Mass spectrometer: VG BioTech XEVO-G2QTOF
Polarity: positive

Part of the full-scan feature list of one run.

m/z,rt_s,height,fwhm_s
197.153,464,1.2e2,5
308.614,465,3.5e2,3
608.146,465,2.6e2,5
405.242,465,2.0e2,6
651.141,465,1.5e2,5
346.599,465,1.4e2,7
224.167,465,1.2e2,12
449.232,465,3.1e2,6
142.123,465,2.8e2,8
305.085,465,1.5e2,3
184.982,466,2.9e2,5
455.287,466,1.5e2,4
355.103,466,1.3e2,9
186.980,467,1.9e2,8
199.166,468,1.5e2,2
171.148,468,1.3e2,2
528.286,468,1.5e2,2
130.050,469,2.2e2,9
199.169,469,1.6e2,4
281.247,469,1.6e2,5
223.988,469,1.9e2,5
141.988,469,1.2e2,6
251.202,470,2.0e2,3
156.990,470,1.4e2,5
184.985,471,3.6e2,3
112.518,471,2.2e2,5
113.017,472,3.3e2,3
169.976,472,1.4e2,4
142.119,472,1.3e2,3
163.146,472,1.1e2,5
90.506,472,3.8e2,7
318.306,472,1.9e2,2
355.106,472,1.4e2,4
307.165,472,1.3e2,1
113.020,472,1.2e2,1
142.124,472,2.8e2,3
281.251,473,2.8e2,1
318.295,473,2.6e2,2
112.518,473,2.1e2,2
94.046,473,1.2e2,2
153.125,473,1.8e2,1
251.191,473,1.3e2,2
182.988,473,1.2e2,2
190.957,473,1.3e2,4
110.019,474,2.9e2,4
449.101,474,1.2e2,2
295.230,474,1.2e2,3
199.167,474,1.8e2,3
186.954,474,1.2e2,1
188.957,474,1.8e2,2
186.978,474,1.8e2,2
91.504,475,1.8e2,4
113.016,475,2.2e2,4
213.182,475,2.4e2,4
281.242,475,2.3e2,2
293.209,475,1.1e2,2
131.533,476,2.0e2,1
449.106,476,1.5e2,4
190.957,476,1.3e2,2
223.987,476,1.1e2,2
184.986,476,4.3e2,4
186.957,476,1.6e2,7
153.127,476,1.9e2,3
156.991,476,1.6e2,3
199.173,476,1.3e2,4
176.092,476,1.2e2,2
108.022,476,1.1e2,2
449.114,477,2.0e2,2
307.166,477,1.2e2,3
131.532,477,1.9e2,1
223.984,477,1.4e2,1
181.160,478,1.6e2,3
295.229,478,1.4e2,3
199.168,478,1.4e2,1
307.175,479,1.2e2,2
169.085,479,1.1e2,4
213.186,479,1.8e2,6
188.961,479,1.5e2,3
102.034,480,1.5e2,8
89.508,480,1.3e2,3
140.995,480,1.2e2,10
184.979,480,1.9e2,3
147.928,480,1.6e2,5
169.974,480,1.2e2,3
281.245,482,3.1e2,6
224.164,482,1.6e2,6
156.990,482,1.5e2,3
449.103,482,1.4e2,3
128.105,482,1.4e2,3
171.148,482,1.2e2,6
163.036,482,2.2e2,3
325.180,482,1.2e2,3
139.985,482,2.1e2,1
176.090,482,1.4e2,2
130.046,482,1.2e2,3
158.958,482,2.9e2,3
110.021,482,2.5e2,1
281.251,482,1.9e2,5
295.228,482,1.1e2,3
163.040,483,3.3e2,6
113.017,483,2.2e2,10
355.102,483,1.8e2,1
111.522,483,3.0e2,6
158.004,483,1.2e2,1
91.502,484,1.8e2,3
156.987,484,1.5e2,1
130.050,484,2.2e2,2
190.956,484,1.9e2,5
251.198,484,1.6e2,6
116.069,484,1.5e2,1
142.126,484,2.1e2,2
132.530,484,1.7e2,2
213.182,484,1.5e2,2
156.991,484,1.4e2,2
297.240,485,1.6e2,2
149.933,485,1.3e2,2
91.505,485,2.5e2,1
169.979,485,1.2e2,6
94.045,485,1.4e2,2
223.989,485,1.7e2,3
269.209,485,1.5e2,3
142.122,486,3.1e2,5
491.248,486,3.0e2,1
163.038,486,2.9e2,9
547.208,486,2.5e2,2
199.173,486,1.3e2,2
554.296,486,1.2e2,2
449.117,486,1.1e2,7
190.960,487,1.9e2,1
449.109,487,2.2e2,2
91.502,487,1.9e2,2
431.223,487,3.5e2,4
186.977,487,1.9e2,1
147.931,487,2.0e2,2
131.534,487,1.4e2,4
158.965,488,2.7e2,3
163.046,488,1.6e2,2
141.982,488,2.2e2,4
281.249,488,2.4e2,4
153.125,488,2.3e2,1
102.033,488,1.5e2,6
171.150,488,1.2e2,2
148.063,488,1.2e2,2
156.989,489,1.2e2,3
140.994,489,1.1e2,2
295.217,490,1.5e2,4
190.957,490,1.2e2,5
158.961,490,3.6e2,8
110.019,490,3.0e2,4
225.182,490,1.1e2,1
297.243,490,1.4e2,4
355.108,490,1.4e2,1
148.059,490,1.2e2,5
151.035,490,1.1e2,3
449.098,491,1.6e2,5
139.991,491,1.5e2,3
648.210,491,1.2e2,3
113.017,492,2.9e2,3
153.128,492,1.5e2,2
188.959,492,1.5e2,4
156.993,492,1.1e2,3
142.123,492,2.4e2,3
224.168,492,1.2e2,3
163.035,493,3.1e2,4
269.209,493,1.2e2,3
169.975,493,1.2e2,3
227.201,493,1.5e2,1
355.103,493,1.6e2,2
128.106,493,1.4e2,1
223.988,493,1.4e2,8
171.151,493,1.6e2,2
293.211,494,1.1e2,2
139.987,494,2.2e2,7
199.170,494,1.2e2,1
91.504,494,2.2e2,2
186.980,494,2.0e2,6
149.930,495,2.2e2,2
251.201,495,1.5e2,4
158.000,495,1.6e2,1
128.950,495,1.6e2,3
112.516,495,1.3e2,2
295.222,495,1.9e2,1
188.959,495,1.6e2,2
186.978,496,1.4e2,1
111.519,496,2.2e2,2
156.992,496,1.6e2,2
211.168,496,1.2e2,2
90.506,496,3.9e2,4
297.240,496,2.0e2,1
355.095,497,1.4e2,1
126.973,497,1.3e2,2
112.519,497,2.9e2,4
153.127,497,1.4e2,5
113.019,497,1.1e2,2
139.982,497,1.3e2,2
269.212,498,1.2e2,4
227.199,498,1.2e2,4
163.039,498,2.9e2,6
186.955,498,1.4e2,2
131.533,498,1.4e2,1
